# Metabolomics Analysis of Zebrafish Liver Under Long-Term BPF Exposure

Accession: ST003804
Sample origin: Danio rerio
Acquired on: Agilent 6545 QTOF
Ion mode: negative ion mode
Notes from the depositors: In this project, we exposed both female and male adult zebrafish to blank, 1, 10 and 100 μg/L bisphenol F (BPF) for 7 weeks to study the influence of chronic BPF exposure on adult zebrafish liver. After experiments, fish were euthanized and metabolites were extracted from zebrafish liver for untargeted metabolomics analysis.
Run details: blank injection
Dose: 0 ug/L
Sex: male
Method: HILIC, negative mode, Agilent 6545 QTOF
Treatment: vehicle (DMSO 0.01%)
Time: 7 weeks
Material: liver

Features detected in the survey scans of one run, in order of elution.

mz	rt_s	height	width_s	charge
85.0	25	3.7e2	27	-
491.0	25	2.6e2	12	-
239.0	37	3.1e2	10	-
93.0	37	3.0e2	7	-
143.1	38	4.1e2	7	-
279.9	38	3.7e2	8	-
101.0	40	2.6e2	8	-
174.0	43	4.1e2	12	-
101.1	45	4.0e2	15	-
194.9	45	3.1e2	11	-
173.0	46	3.0e2	16	-
499.1	46	3.0e2	14	-
265.1	46	2.9e2	12	-
474.8	48	4.2e2	11	-
136.0	48	3.5e2	19	-
411.1	48	3.0e2	12	-
396.9	50	3.2e2	11	-
101.1	52	3.8e2	20	-
590.4	55	3.6e2	4	-
559.3	56	3.5e2	4	-
793.6	56	2.9e2	5	-
743.5	57	2.9e2	9	-
655.4	58	2.8e2	4	-
165.0	59	4.0e2	11	-
810.5	59	3.5e2	7	-
871.5	59	3.4e2	4	-
635.5	60	3.9e2	4	-
372.2	60	3.4e2	4	-
398.2	60	3.0e2	4	-
554.5	61	3.7e2	6	-
740.5	62	4.1e2	5	-
205.2	62	3.9e2	5	-
236.1	62	3.8e2	8	-
276.1	62	3.2e2	5	-
814.5	62	2.6e2	4	-
390.2	63	4.0e2	13	-
239.1	63	3.3e2	13	-
838.5	63	3.2e2	8	-
934.6	64	3.5e2	4	-
637.4	64	3.4e2	4	-
855.6	66	2.5e2	6	-
342.1	67	3.2e2	9	-
184.1	79	4.0e2	9	-
214.0	81	3.1e2	5	-
107.9	83	3.9e2	22	-
348.9	83	3.1e2	12	-
783.2	84	3.3e2	9	-
562.9	85	4.1e2	20	-
194.9	88	3.8e2	15	-
339.1	90	3.9e2	14	-
214.8	90	3.8e2	17	-
101.1	90	3.8e2	4	-
196.9	91	3.5e2	12	-
109.0	94	4.1e2	10	-
284.3	94	2.7e2	13	-
265.1	97	4.0e2	6	-
75.0	98	3.3e2	4	-
868.6	101	4.1e2	11	-
790.5	101	4.0e2	9	-
834.5	101	3.6e2	7	-
731.3	104	2.8e2	5	-
763.6	105	4.2e2	6	-
150.0	105	3.6e2	33	-
966.0	107	3.4e2	14	-
386.2	110	3.6e2	4	-
256.2	112	3.8e2	23	-
467.3	113	3.4e2	7	-
284.3	114	2.5e2	9	-
250.1	116	3.9e2	5	-
89.0	116	3.1e2	8	-
705.3	117	3.7e2	28	-
473.3	118	3.2e2	6	-
256.2	121	3.3e2	10	-
477.2	123	4.0e2	9	-
332.2	124	3.7e2	8	-
486.0	124	2.9e2	5	-
464.1	125	2.8e2	8	-
256.2	129	3.1e2	7	-
85.0	132	3.9e2	28	-
256.2	132	3.2e2	17	-
173.0	133	2.4e2	7	-
475.2	134	3.9e2	8	-
106.0	135	3.9e2	18	-
339.2	135	3.2e2	32	-
174.0	135	3.2e2	24	-
225.0	137	3.5e2	9	-
137.0	137	3.2e2	5	-
221.1	138	3.9e2	13	-
485.1	138	3.1e2	28	-
163.0	142	3.0e2	6	-
284.3	142	2.9e2	8	-
711.2	143	2.7e2	7	-
210.9	144	2.7e2	15	-
187.1	150	3.8e2	12	-
256.2	153	3.7e2	27	-
189.0	154	3.5e2	4	-
143.1	155	3.9e2	5	-
89.0	156	3.9e2	10	-
125.9	156	2.8e2	8	-
93.0	160	3.2e2	26	-
